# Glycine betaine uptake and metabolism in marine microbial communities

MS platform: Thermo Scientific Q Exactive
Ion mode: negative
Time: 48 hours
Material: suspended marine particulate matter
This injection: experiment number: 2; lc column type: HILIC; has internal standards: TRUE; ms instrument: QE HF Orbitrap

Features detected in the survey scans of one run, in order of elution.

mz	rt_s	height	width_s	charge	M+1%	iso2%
171.0668	1101	3.8e5	11	-	-	-
96.0079	1101	2.1e5	5	-	-	-
139.0503	1101	1.3e5	12	-	-	-
352.8943	1101	1.2e5	9	-	-	-
100.0029	1101	1.2e5	24	-	-	-
148.0507	1102	6.5e5	7	-	-	-
163.0617	1102	5.7e5	7	-	-	-
82.0399	1102	4.5e5	7	-	-	-
105.0447	1102	4.0e5	7	-	-	-
110.0348	1102	4.0e5	6	-	-	-
107.0240	1102	3.9e5	6	-	-	-
150.0664	1102	3.9e5	7	-	-	-
108.0192	1102	3.6e5	23	-	-	-
138.0663	1102	2.6e5	23	-	-	-
121.0397	1102	2.4e5	6	-	-	-
156.9423	1102	2.1e5	26	-	-	-
173.0461	1102	1.6e5	19	-	-	-
80.0105	1102	1.4e5	45	-	-	-
84.0191	1102	1.3e5	5	-	-	-
146.0714	1102	1.1e5	5	-	-	-
122.0349	1103	7.1e5	8	-	-	-
66.0085	1103	6.3e5	5	-	-	-
95.0239	1103	5.6e5	6	-	-	-
82.0286	1103	5.4e5	10	-	-	-
175.0619	1103	5.0e5	8	-	-	-
159.0668	1103	4.1e5	10	-	-	-
124.0506	1103	4.1e5	7	-	-	-
147.0667	1103	3.5e5	9	-	-	-
149.0460	1103	3.5e5	10	-	-	-
65.9972	1103	3.3e5	4	-	-	-
125.0346	1103	3.0e5	4	-	-	-
111.0553	1103	2.8e5	6	-	-	-
111.0189	1103	2.7e5	4	-	-	-
116.0243	1103	2.2e5	10	-	-	-
144.0558	1103	1.9e5	23	-	-	-
193.0727	1103	1.8e5	5	-	-	-
100.0393	1103	1.5e5	8	-	-	-
178.0617	1103	1.1e5	6	-	-	-
227.8534	1105	2.1e5	27	-	-	-
129.0912	1105	1.5e5	59	-	-	-
96.9686	1106	2.0e5	15	-	-	-
63.9995	1107	1.4e5	6	-	-	-
286.9227	1107	8.9e4	7	-	-	-
188.9389	1109	1.5e5	15	-	-	-
130.0401	1110	5.1e5	12	-	-	-
90.0086	1110	3.9e5	18	-	-	-
160.0508	1110	2.5e5	12	-	-	-
187.0620	1110	2.1e5	12	-	-	-
339.9045	1110	2.1e5	44	-	-	-
198.0780	1110	1.8e5	22	-	-	-
60.8695	1111	6.7e5	17	-	-	-
186.0780	1112	3.2e5	13	-	-	-
107.0240	1113	4.1e5	10	-	-	-
123.0553	1113	3.5e5	20	-	-	-
65.9972	1113	3.3e5	11	-	-	-
125.0347	1113	2.8e5	10	-	-	-
189.0777	1113	2.7e5	11	-	-	-
202.0730	1113	2.1e5	10	-	-	-
173.0825	1113	1.7e5	21	-	-	-
190.0730	1113	1.5e5	10	-	-	-
100.0393	1113	1.4e5	17	-	-	-
135.0554	1113	1.3e5	10	-	-	-
108.0556	1113	8.8e4	12	-	-	-
228.9318	1113	2.6e5	17	-	-	-
61.0269	1114	3.4e5	28	-	-	-
140.0456	1115	1.5e5	9	-	-	-
118.0400	1116	3.2e5	8	-	-	-
312.9021	1116	2.0e5	18	-	-	-
370.8924	1116	8.5e4	8	-	-	-
148.0507	1117	5.8e5	5	-	-	-
262.9075	1117	1.5e5	15	-	-	-
184.0622	1117	1.1e5	9	-	-	-
227.8561	1120	2.0e5	33	-	-	-
182.9551	1120	1.1e5	14	-	-	-
76.9688	1121	1.6e5	23	-	-	-
188.9389	1122	1.7e5	11	-	-	-
117.0182	1123	1.2e5	9	-	-	-
160.0508	1124	2.0e5	8	-	-	-
216.0888	1124	1.9e5	5	-	-	-
144.0558	1124	1.8e5	5	-	-	-
248.9223	1124	1.1e5	6	-	-	-
214.9336	1124	6.9e4	7	-	-	-
60.9671	1125	5.9e5	8	-	-	-
239.9233	1125	1.0e5	9	-	-	-
60.8695	1126	6.6e5	8	-	-	-
66.0085	1127	4.7e5	6	-	-	-
90.0086	1127	2.7e5	6	-	-	-
60.9791	1127	2.7e5	12	-	-	-
93.0082	1127	2.5e5	7	-	-	-
187.0620	1127	2.0e5	8	-	-	-
202.0730	1127	1.8e5	6	-	-	-
80.0105	1127	1.6e5	15	-	-	-
96.0080	1127	1.4e5	16	-	-	-
164.0458	1127	1.4e5	7	-	-	-
116.0245	1127	1.2e5	8	-	-	-
111.0189	1127	9.7e4	6	-	-	-
131.0353	1128	5.6e5	8	-	-	-
120.0557	1128	4.9e5	8	-	-	-
173.0461	1128	1.4e5	5	-	-	-
61.0270	1129	2.9e5	13	-	-	-
